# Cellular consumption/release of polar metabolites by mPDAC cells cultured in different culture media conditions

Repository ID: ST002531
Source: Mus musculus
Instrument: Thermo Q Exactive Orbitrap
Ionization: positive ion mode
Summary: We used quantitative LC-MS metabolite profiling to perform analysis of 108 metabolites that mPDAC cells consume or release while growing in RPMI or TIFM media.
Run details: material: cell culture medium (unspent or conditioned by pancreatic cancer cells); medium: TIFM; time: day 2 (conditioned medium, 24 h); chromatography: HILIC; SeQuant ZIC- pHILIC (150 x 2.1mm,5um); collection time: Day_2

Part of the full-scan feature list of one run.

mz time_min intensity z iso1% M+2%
91.725 9.56 1.3e6 - - -
93.019 9.56 1.2e6 - - -
85.210 9.56 1.2e6 - - -
87.603 9.56 1.2e6 - - -
132.072 9.58 5.9e7 - - -
271.365 9.58 2.5e6 - - -
753.788 9.58 2.1e6 - - -
92.482 9.58 2.0e6 - - -
424.008 9.58 1.8e6 - - -
264.144 9.58 1.8e6 - - -
232.649 9.58 1.7e6 - - -
294.445 9.58 1.7e6 - - -
74.217 9.58 1.5e6 - - -
173.116 9.58 1.5e6 - - -
360.173 9.58 1.4e6 - - -
165.626 9.58 1.3e6 - - -
90.458 9.58 1.3e6 - - -
98.952 9.58 1.2e6 - - -
109.809 9.58 1.2e6 - - -
104.427 9.58 1.2e6 - - -
82.647 9.58 1.2e6 - - -
586.856 9.60 1.8e6 - - -
312.402 9.60 1.4e6 - - -
94.785 9.60 1.1e6 - - -
132.082 9.62 5.5e7 - - -
424.040 9.62 4.0e6 - - -
159.451 9.62 2.1e6 - - -
335.043 9.62 1.9e6 - - -
159.568 9.62 1.9e6 - - -
287.219 9.62 1.7e6 - - -
188.460 9.62 1.4e6 - - -
115.618 9.62 1.3e6 - - -
99.431 9.62 1.1e6 - - -
90.055 9.64 7.0e7 - - -
132.093 9.64 1.8e7 - - -
132.058 9.64 7.9e6 - - -
93.065 9.64 4.0e6 - - -
159.511 9.64 3.7e6 - - -
162.113 9.64 2.2e6 - - -
148.133 9.64 1.5e6 - - -
132.037 9.66 5.7e6 - - -
129.066 9.66 2.4e6 - - -
668.769 9.66 1.2e6 - - -
131.082 9.66 1.2e6 - - -
132.102 9.68 2.6e6 - - -
132.118 9.68 2.3e6 - - -
132.063 9.70 1.1e7 - - -
91.059 9.70 2.7e6 - - -
124.087 9.72 1.2e6 - - -
157.080 9.74 2.0e6 - - -
81.045 9.74 1.3e6 - - -
169.059 9.76 3.4e6 - - -
147.069 9.78 2.7e6 - - -
147.070 9.80 2.9e6 - - -
124.079 9.80 1.2e6 - - -
174.076 9.80 1.2e6 - - -
83.061 9.82 1.5e6 - - -
424.000 9.82 1.4e6 - - -
298.163 9.82 1.0e6 - - -
152.100 9.84 2.3e6 - - -
151.090 9.86 9.5e6 - - -
685.187 9.86 1.4e6 - - -
147.077 9.88 6.5e8 1 5 1
152.094 9.88 3.2e8 - - -
130.050 9.88 2.2e8 1 4 -
135.067 9.88 6.8e7 - - -
171.077 9.88 9.8e6 1 11 -
148.074 9.88 4.1e6 - - -
134.064 9.88 2.5e6 - - -
88.058 9.88 2.0e6 - - -
101.071 9.88 1.9e6 - - -
110.027 9.88 1.8e6 - - -
293.146 9.88 1.2e6 - - -
84.045 9.90 5.2e6 - - -
176.094 9.90 4.0e6 - - -
153.091 9.90 2.2e6 - - -
154.098 9.90 1.9e6 - - -
190.119 9.90 1.9e6 - - -
254.041 9.90 1.5e6 - - -
126.022 9.92 5.3e7 1 3 6
147.095 9.92 2.5e6 - - -
159.512 9.92 1.3e6 - - -
152.112 9.92 1.3e6 - - -
251.037 9.94 2.9e6 - - -
143.049 9.96 6.2e6 - - -
146.053 9.96 1.8e6 - - -
129.026 9.98 1.6e7 - - -
167.049 9.98 3.5e6 - - -
133.061 10.02 1.6e7 - - -
182.132 10.02 4.2e6 - - -
137.075 10.02 3.1e6 - - -
189.124 10.04 2.2e6 - - -
104.071 10.09 6.4e7 - - -
90.055 10.09 1.7e7 - - -
197.095 10.09 4.9e6 - - -
190.072 10.09 3.4e6 1 10 -
93.065 10.11 1.9e6 - - -
227.115 10.13 1.5e6 1 13 -
87.044 10.15 4.1e6 1 4 -
104.071 10.17 1.1e8 1 0 -
